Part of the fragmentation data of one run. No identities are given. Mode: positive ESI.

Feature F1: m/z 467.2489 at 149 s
Product m/z & norm. int. \\
113.052 & 0.055 \\
168.083 & 0.053 \\
183.066 & 0.140 \\
193.039 & 0.055 \\
205.099 & 0.063 \\
210.110 & 0.058 \\
228.081 & 0.066 \\
267.118 & 0.053 \\
267.152 & 0.053 \\
283.147 & 0.074 \\
287.156 & 0.066 \\
297.187 & 0.055 \\
315.047 & 0.053 \\
325.156 & 0.055 \\
353.217 & 0.053 \\
355.106 & 0.053 \\
367.185 & 0.058 \\
369.077 & 0.053 \\
371.280 & 0.061 \\
453.962 & 0.068 \\
464.747 & 0.058 \\
467.246 & 1.000 \\

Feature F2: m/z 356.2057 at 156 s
Product m/z & norm. int. \\
109.067 & 0.059 \\
118.037 & 0.086 \\
123.079 & 0.065 \\
129.971 & 0.071 \\
133.086 & 0.083 \\
156.070 & 0.062 \\
160.981 & 0.065 \\
163.071 & 0.089 \\
191.047 & 0.056 \\
202.087 & 0.056 \\
209.042 & 0.062 \\
221.070 & 0.059 \\
261.134 & 0.074 \\
305.143 & 0.056 \\
321.214 & 0.065 \\
323.152 & 0.068 \\
327.127 & 0.056 \\
331.312 & 0.062 \\
340.193 & 0.056 \\
353.190 & 0.056 \\
354.189 & 0.439 \\
356.202 & 1.000 \\

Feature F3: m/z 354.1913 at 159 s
Product m/z & norm. int. \\
105.068 & 0.010 \\
177.093 & 0.011 \\
181.081 & 0.010 \\
182.051 & 0.012 \\
195.097 & 0.012 \\
222.123 & 0.011 \\
224.087 & 0.025 \\
252.120 & 0.011 \\
264.173 & 0.010 \\
267.076 & 0.010 \\
279.164 & 0.016 \\
297.246 & 0.011 \\
308.147 & 0.010 \\
315.069 & 0.010 \\
319.126 & 0.010 \\
322.206 & 0.010 \\
332.182 & 0.010 \\
333.008 & 0.012 \\
338.195 & 0.011 \\
352.167 & 0.045 \\
352.214 & 0.010 \\
354.188 & 1.000 \\

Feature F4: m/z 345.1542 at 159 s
Product m/z & norm. int. \\
105.033 & 0.082 \\
131.080 & 0.030 \\
163.076 & 0.143 \\
164.075 & 0.054 \\
166.027 & 0.030 \\
171.097 & 0.029 \\
179.110 & 0.043 \\
181.051 & 0.046 \\
184.142 & 0.029 \\
185.168 & 0.028 \\
186.162 & 0.031 \\
203.032 & 0.034 \\
213.158 & 0.053 \\
217.074 & 0.037 \\
227.010 & 0.030 \\
231.172 & 0.029 \\
239.068 & 0.031 \\
252.175 & 0.030 \\
285.148 & 0.034 \\
298.138 & 0.030 \\
329.101 & 0.042 \\
345.151 & 1.000 \\

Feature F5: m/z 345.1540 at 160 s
Product m/z & norm. int. \\
105.032 & 0.130 \\
137.044 & 0.025 \\
145.100 & 0.041 \\
163.075 & 0.147 \\
164.075 & 0.058 \\
181.051 & 0.032 \\
185.164 & 0.049 \\
198.091 & 0.026 \\
211.073 & 0.067 \\
213.155 & 0.059 \\
221.115 & 0.028 \\
223.070 & 0.025 \\
225.090 & 0.025 \\
247.208 & 0.028 \\
294.165 & 0.030 \\
302.209 & 0.027 \\
309.115 & 0.030 \\
311.157 & 0.036 \\
315.122 & 0.028 \\
325.097 & 0.036 \\
343.192 & 0.031 \\
345.150 & 1.000 \\

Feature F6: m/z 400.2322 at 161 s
Product m/z & norm. int. \\
125.050 & 0.069 \\
151.076 & 0.064 \\
151.117 & 0.075 \\
158.997 & 0.061 \\
167.033 & 0.066 \\
196.059 & 0.061 \\
197.126 & 0.064 \\
200.102 & 0.080 \\
218.098 & 0.066 \\
226.118 & 0.075 \\
254.091 & 0.064 \\
264.082 & 0.069 \\
267.105 & 0.064 \\
278.068 & 0.083 \\
302.043 & 0.075 \\
309.077 & 0.064 \\
320.092 & 0.149 \\
323.123 & 0.069 \\
329.119 & 0.064 \\
375.082 & 0.064 \\
398.221 & 0.119 \\
400.229 & 1.000 \\

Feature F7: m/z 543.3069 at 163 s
Product m/z & norm. int. \\
99.045 & 0.346 \\
133.085 & 0.899 \\
155.068 & 0.862 \\
177.111 & 0.673 \\
181.049 & 0.560 \\
199.059 & 0.195 \\
199.097 & 0.214 \\
221.138 & 0.189 \\
243.122 & 0.692 \\
261.131 & 0.409 \\
287.151 & 0.239 \\
305.158 & 1.000 \\
306.170 & 0.164 \\
323.170 & 0.195 \\
325.093 & 0.233 \\
343.103 & 0.340 \\
349.189 & 0.409 \\
380.694 & 0.164 \\
393.218 & 0.308 \\
437.230 & 0.176 \\
499.279 & 0.358 \\
500.274 & 0.182 \\

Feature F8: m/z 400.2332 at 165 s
Product m/z & norm. int. \\
104.077 & 0.083 \\
113.071 & 0.069 \\
117.067 & 0.076 \\
124.054 & 0.069 \\
127.075 & 0.073 \\
133.084 & 0.139 \\
147.096 & 0.145 \\
181.135 & 0.069 \\
210.110 & 0.076 \\
231.051 & 0.079 \\
233.867 & 0.073 \\
238.075 & 0.073 \\
239.085 & 0.099 \\
240.084 & 0.139 \\
266.147 & 0.079 \\
277.170 & 0.066 \\
284.152 & 0.066 \\
297.191 & 0.142 \\
322.091 & 0.079 \\
385.240 & 0.498 \\
398.214 & 0.291 \\
400.229 & 1.000 \\

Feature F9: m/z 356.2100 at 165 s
Product m/z & norm. int. \\
91.053 & 0.116 \\
105.035 & 0.151 \\
107.089 & 0.116 \\
142.056 & 0.101 \\
155.108 & 0.111 \\
156.075 & 0.106 \\
167.082 & 0.116 \\
203.140 & 0.101 \\
212.135 & 0.101 \\
223.103 & 0.131 \\
228.113 & 0.121 \\
229.166 & 0.101 \\
236.235 & 0.116 \\
237.104 & 0.106 \\
259.140 & 0.101 \\
263.173 & 0.101 \\
280.164 & 0.116 \\
282.178 & 0.151 \\
296.150 & 0.126 \\
298.193 & 0.111 \\
313.247 & 0.111 \\
354.185 & 1.000 \\

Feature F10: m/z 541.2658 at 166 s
Product m/z & norm. int. \\
123.040 & 0.075 \\
127.086 & 0.069 \\
133.084 & 0.069 \\
174.064 & 0.072 \\
181.048 & 0.363 \\
237.104 & 0.129 \\
261.081 & 0.072 \\
267.154 & 0.066 \\
270.149 & 0.072 \\
281.129 & 0.069 \\
299.117 & 0.084 \\
320.135 & 0.069 \\
320.933 & 0.078 \\
325.081 & 0.066 \\
337.096 & 0.099 \\
341.100 & 0.081 \\
343.098 & 0.099 \\
387.133 & 0.078 \\
455.249 & 0.066 \\
480.994 & 0.069 \\
539.276 & 0.087 \\
541.261 & 1.000 \\

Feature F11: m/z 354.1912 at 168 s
Product m/z & norm. int. \\
93.067 & 0.011 \\
105.102 & 0.011 \\
121.038 & 0.036 \\
171.104 & 0.012 \\
179.070 & 0.012 \\
185.081 & 0.012 \\
205.159 & 0.011 \\
215.075 & 0.011 \\
219.981 & 0.011 \\
222.071 & 0.012 \\
226.106 & 0.011 \\
231.093 & 0.011 \\
253.104 & 0.012 \\
279.158 & 0.019 \\
280.160 & 0.011 \\
290.080 & 0.014 \\
296.142 & 0.026 \\
312.062 & 0.012 \\
336.174 & 0.057 \\
338.181 & 0.015 \\
352.173 & 0.036 \\
354.187 & 1.000 \\

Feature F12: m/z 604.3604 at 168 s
Product m/z & norm. int. \\
99.045 & 0.083 \\
133.085 & 0.065 \\
155.073 & 0.055 \\
167.068 & 0.068 \\
177.111 & 0.062 \\
219.124 & 0.065 \\
221.138 & 0.072 \\
248.131 & 0.050 \\
305.158 & 0.090 \\
349.192 & 0.075 \\
365.132 & 0.055 \\
405.190 & 0.214 \\
406.197 & 0.053 \\
423.208 & 0.053 \\
437.236 & 0.063 \\
500.280 & 0.057 \\
543.304 & 0.060 \\
587.325 & 0.706 \\
588.324 & 0.244 \\
589.328 & 0.083 \\
601.189 & 0.050 \\
604.354 & 1.000 \\

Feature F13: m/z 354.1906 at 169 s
Product m/z & norm. int. \\
107.068 & 0.024 \\
120.078 & 0.047 \\
139.050 & 0.054 \\
173.092 & 0.024 \\
179.075 & 0.027 \\
188.071 & 0.045 \\
193.053 & 0.024 \\
221.076 & 0.024 \\
249.071 & 0.028 \\
279.017 & 0.030 \\
279.117 & 0.026 \\
279.160 & 0.035 \\
280.140 & 0.025 \\
281.136 & 0.026 \\
296.142 & 0.030 \\
302.174 & 0.026 \\
335.149 & 0.026 \\
336.173 & 0.105 \\
336.245 & 0.026 \\
340.215 & 0.027 \\
352.173 & 0.069 \\
354.188 & 1.000 \\

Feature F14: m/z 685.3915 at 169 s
Product m/z & norm. int. \\
123.043 & 0.103 \\
143.119 & 0.084 \\
191.077 & 0.095 \\
194.068 & 0.084 \\
201.003 & 0.084 \\
210.081 & 0.092 \\
222.133 & 0.092 \\
230.109 & 0.084 \\
266.105 & 0.088 \\
312.174 & 0.084 \\
315.206 & 0.103 \\
333.207 & 0.084 \\
334.215 & 0.115 \\
345.114 & 0.084 \\
352.172 & 0.179 \\
354.188 & 1.000 \\
355.188 & 0.225 \\
356.207 & 0.168 \\
386.168 & 0.084 \\
434.149 & 0.092 \\
439.195 & 0.084 \\
681.508 & 0.115 \\

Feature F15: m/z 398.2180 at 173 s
Product m/z & norm. int. \\
98.950 & 0.050 \\
99.973 & 0.050 \\
129.064 & 0.048 \\
137.074 & 0.043 \\
157.120 & 0.059 \\
191.006 & 0.043 \\
191.083 & 0.050 \\
195.097 & 0.050 \\
201.130 & 0.043 \\
214.140 & 0.048 \\
227.055 & 0.048 \\
248.144 & 0.046 \\
261.054 & 0.050 \\
266.144 & 0.043 \\
279.153 & 0.064 \\
311.104 & 0.046 \\
349.189 & 0.050 \\
381.179 & 0.057 \\
384.244 & 0.071 \\
396.204 & 0.123 \\
396.251 & 0.082 \\
398.214 & 1.000 \\

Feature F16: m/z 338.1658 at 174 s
Product m/z & norm. int. \\
117.071 & 0.142 \\
133.083 & 0.205 \\
162.062 & 0.137 \\
164.071 & 0.237 \\
208.096 & 0.353 \\
209.106 & 0.268 \\
219.116 & 0.137 \\
221.138 & 0.137 \\
228.119 & 0.221 \\
230.114 & 0.158 \\
247.167 & 0.153 \\
252.126 & 0.305 \\
261.131 & 0.142 \\
274.135 & 0.232 \\
303.136 & 0.189 \\
318.223 & 0.232 \\
321.168 & 0.168 \\
322.202 & 0.305 \\
327.170 & 1.000 \\
327.672 & 0.668 \\
328.171 & 0.216 \\
335.656 & 0.532 \\

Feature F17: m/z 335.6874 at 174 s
Product m/z & norm. int. \\
121.101 & 0.197 \\
123.116 & 0.140 \\
133.085 & 0.105 \\
151.098 & 0.121 \\
219.124 & 0.127 \\
223.166 & 0.241 \\
224.169 & 0.108 \\
240.158 & 0.187 \\
252.126 & 0.156 \\
280.188 & 0.241 \\
297.190 & 0.181 \\
298.200 & 0.860 \\
299.208 & 0.143 \\
305.156 & 0.117 \\
316.210 & 1.000 \\
316.678 & 0.127 \\
317.208 & 0.254 \\
325.190 & 0.200 \\
327.169 & 0.892 \\
327.671 & 0.282 \\
328.167 & 0.225 \\
333.208 & 0.184 \\

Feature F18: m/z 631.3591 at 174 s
Product m/z & norm. int. \\
99.044 & 0.084 \\
133.084 & 0.147 \\
137.058 & 0.064 \\
149.096 & 0.053 \\
155.071 & 0.079 \\
177.111 & 0.124 \\
199.096 & 0.084 \\
221.141 & 0.053 \\
239.148 & 0.084 \\
264.163 & 0.064 \\
267.159 & 0.079 \\
287.145 & 0.067 \\
300.215 & 0.059 \\
305.157 & 0.157 \\
331.173 & 0.057 \\
343.110 & 0.052 \\
349.184 & 0.112 \\
393.213 & 0.091 \\
437.238 & 0.074 \\
455.254 & 0.062 \\
629.316 & 0.057 \\
631.352 & 1.000 \\

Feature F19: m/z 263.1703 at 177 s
Product m/z & norm. int. \\
127.074 & 0.080 \\
128.059 & 0.069 \\
143.989 & 0.074 \\
145.018 & 0.071 \\
153.956 & 0.069 \\
155.065 & 0.102 \\
165.014 & 0.063 \\
174.087 & 0.085 \\
182.106 & 1.000 \\
183.104 & 0.124 \\
189.087 & 0.066 \\
193.071 & 0.104 \\
201.079 & 0.088 \\
209.154 & 0.077 \\
219.089 & 0.107 \\
227.124 & 0.313 \\
227.162 & 0.151 \\
228.129 & 0.066 \\
232.042 & 0.099 \\
235.061 & 0.121 \\
245.140 & 0.066 \\
261.135 & 0.286 \\

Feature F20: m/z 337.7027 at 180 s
Product m/z & norm. int. \\
133.085 & 0.241 \\
144.074 & 0.093 \\
166.088 & 0.042 \\
177.108 & 0.075 \\
183.075 & 0.042 \\
188.102 & 0.178 \\
189.042 & 0.036 \\
207.050 & 0.041 \\
210.114 & 0.084 \\
219.117 & 0.038 \\
232.129 & 0.109 \\
254.137 & 0.039 \\
276.153 & 0.107 \\
318.195 & 0.280 \\
318.698 & 0.235 \\
319.200 & 0.056 \\
322.198 & 0.056 \\
326.706 & 0.102 \\
327.212 & 0.105 \\
329.186 & 1.000 \\
329.689 & 0.236 \\
330.190 & 0.144 \\

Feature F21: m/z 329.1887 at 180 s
Product m/z & norm. int. \\
102.067 & 0.172 \\
133.084 & 0.444 \\
144.078 & 0.211 \\
149.058 & 0.194 \\
166.092 & 0.359 \\
175.095 & 0.197 \\
177.111 & 0.268 \\
188.104 & 0.183 \\
199.127 & 0.148 \\
210.115 & 0.486 \\
221.137 & 0.137 \\
222.140 & 0.123 \\
232.126 & 0.155 \\
237.088 & 0.134 \\
254.144 & 0.260 \\
296.191 & 0.120 \\
307.173 & 0.183 \\
311.126 & 0.260 \\
318.194 & 1.000 \\
318.698 & 0.289 \\
319.695 & 0.130 \\
329.184 & 0.405 \\

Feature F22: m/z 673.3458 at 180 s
Product m/z & norm. int. \\
111.046 & 0.074 \\
116.075 & 0.074 \\
123.038 & 0.087 \\
136.080 & 0.080 \\
140.053 & 0.083 \\
151.037 & 0.074 \\
155.073 & 0.080 \\
177.112 & 0.077 \\
209.094 & 0.070 \\
217.077 & 0.080 \\
258.069 & 0.070 \\
295.100 & 0.074 \\
326.197 & 0.103 \\
382.215 & 0.141 \\
413.130 & 0.074 \\
414.750 & 0.080 \\
424.196 & 0.070 \\
433.133 & 0.074 \\
515.195 & 0.074 \\
670.776 & 0.074 \\
671.227 & 0.087 \\
673.341 & 1.000 \\

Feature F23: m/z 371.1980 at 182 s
Product m/z & norm. int. \\
133.084 & 0.281 \\
177.111 & 0.088 \\
208.101 & 0.188 \\
209.152 & 0.127 \\
218.114 & 0.079 \\
219.123 & 0.081 \\
230.113 & 0.202 \\
241.134 & 0.101 \\
252.126 & 0.172 \\
263.149 & 0.164 \\
274.139 & 0.211 \\
285.165 & 0.093 \\
303.136 & 0.103 \\
305.154 & 0.113 \\
327.163 & 0.082 \\
349.182 & 0.090 \\
360.204 & 0.733 \\
360.707 & 0.736 \\
361.204 & 0.128 \\
368.722 & 0.161 \\
369.217 & 0.162 \\
371.196 & 1.000 \\

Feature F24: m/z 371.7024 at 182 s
Product m/z & norm. int. \\
105.069 & 0.234 \\
133.085 & 0.863 \\
151.111 & 0.269 \\
164.070 & 0.234 \\
174.083 & 0.229 \\
191.144 & 0.223 \\
196.100 & 0.269 \\
208.099 & 0.434 \\
209.152 & 0.652 \\
230.112 & 0.412 \\
241.136 & 0.234 \\
252.124 & 0.509 \\
274.141 & 0.440 \\
316.690 & 0.234 \\
347.168 & 0.246 \\
349.183 & 0.412 \\
360.207 & 0.469 \\
360.705 & 0.857 \\
361.206 & 0.252 \\
369.216 & 0.543 \\
369.720 & 0.229 \\
371.698 & 1.000 \\

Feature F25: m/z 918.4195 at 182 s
Product m/z & norm. int. \\
247.930 & 0.113 \\
250.911 & 0.038 \\
262.142 & 0.041 \\
302.170 & 0.035 \\
320.182 & 0.057 \\
320.913 & 0.048 \\
321.187 & 0.039 \\
321.926 & 0.091 \\
336.175 & 0.190 \\
337.188 & 0.054 \\
338.192 & 1.000 \\
339.195 & 0.229 \\
342.918 & 0.049 \\
454.939 & 0.042 \\
543.967 & 0.037 \\
565.962 & 0.085 \\
603.205 & 0.105 \\
657.967 & 0.055 \\
677.973 & 0.068 \\
678.931 & 0.039 \\
789.992 & 0.169 \\
790.996 & 0.036 \\

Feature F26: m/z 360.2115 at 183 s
Product m/z & norm. int. \\
133.085 & 0.133 \\
163.074 & 0.127 \\
166.088 & 0.241 \\
177.110 & 0.091 \\
188.100 & 0.081 \\
197.106 & 0.119 \\
210.118 & 0.229 \\
219.119 & 0.175 \\
232.127 & 0.204 \\
241.134 & 0.136 \\
254.139 & 0.111 \\
263.149 & 0.129 \\
306.204 & 0.095 \\
322.199 & 0.118 \\
324.217 & 0.115 \\
340.209 & 0.252 \\
342.226 & 0.201 \\
349.220 & 0.097 \\
351.199 & 1.000 \\
351.699 & 0.204 \\
352.201 & 0.117 \\
358.219 & 0.110 \\

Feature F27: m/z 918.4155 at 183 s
Product m/z & norm. int. \\
247.933 & 0.049 \\
262.141 & 0.069 \\
291.932 & 0.047 \\
319.174 & 0.044 \\
319.939 & 0.058 \\
320.187 & 0.071 \\
336.176 & 0.362 \\
337.178 & 0.071 \\
338.191 & 1.000 \\
339.195 & 0.229 \\
339.939 & 0.052 \\
342.166 & 0.074 \\
433.947 & 0.046 \\
454.941 & 0.047 \\
543.962 & 0.096 \\
545.203 & 0.055 \\
565.964 & 0.090 \\
603.206 & 0.086 \\
657.975 & 0.049 \\
677.975 & 0.195 \\
678.971 & 0.047 \\
789.988 & 0.199 \\

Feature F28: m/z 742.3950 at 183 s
Product m/z & norm. int. \\
106.074 & 0.182 \\
150.068 & 0.198 \\
151.039 & 0.190 \\
151.110 & 0.182 \\
224.153 & 0.182 \\
267.036 & 0.198 \\
267.163 & 0.175 \\
270.158 & 0.190 \\
285.097 & 0.175 \\
314.102 & 0.190 \\
338.191 & 0.333 \\
339.199 & 0.238 \\
376.280 & 0.190 \\
382.216 & 0.389 \\
423.209 & 0.182 \\
425.167 & 0.167 \\
425.236 & 0.206 \\
426.239 & 0.302 \\
431.148 & 0.175 \\
442.940 & 0.182 \\
659.587 & 0.198 \\
742.391 & 1.000 \\

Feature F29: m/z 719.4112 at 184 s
Product m/z & norm. int. \\
116.055 & 0.081 \\
123.117 & 0.077 \\
135.119 & 0.088 \\
179.117 & 0.084 \\
225.112 & 0.099 \\
229.048 & 0.084 \\
230.118 & 0.092 \\
233.138 & 0.081 \\
272.146 & 0.132 \\
337.149 & 0.139 \\
352.171 & 0.088 \\
362.252 & 0.095 \\
378.230 & 0.081 \\
386.079 & 0.081 \\
481.259 & 0.088 \\
486.284 & 0.099 \\
531.179 & 0.095 \\
531.321 & 0.081 \\
535.315 & 0.084 \\
657.062 & 0.099 \\
716.362 & 0.110 \\
717.367 & 1.000 \\

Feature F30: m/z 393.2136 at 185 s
Product m/z & norm. int. \\
111.041 & 0.080 \\
133.086 & 0.270 \\
177.113 & 0.174 \\
186.086 & 0.178 \\
208.098 & 0.103 \\
230.113 & 0.104 \\
252.128 & 0.124 \\
261.130 & 0.105 \\
263.149 & 0.097 \\
274.140 & 0.126 \\
285.159 & 0.098 \\
287.151 & 0.074 \\
305.157 & 0.076 \\
307.175 & 0.103 \\
318.166 & 0.074 \\
371.192 & 0.078 \\
382.219 & 0.639 \\
382.720 & 0.375 \\
383.219 & 0.146 \\
390.731 & 0.201 \\
391.231 & 0.194 \\
393.209 & 1.000 \\

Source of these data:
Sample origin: Homo sapiens
MS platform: maXis
This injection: material: skin swab
Study: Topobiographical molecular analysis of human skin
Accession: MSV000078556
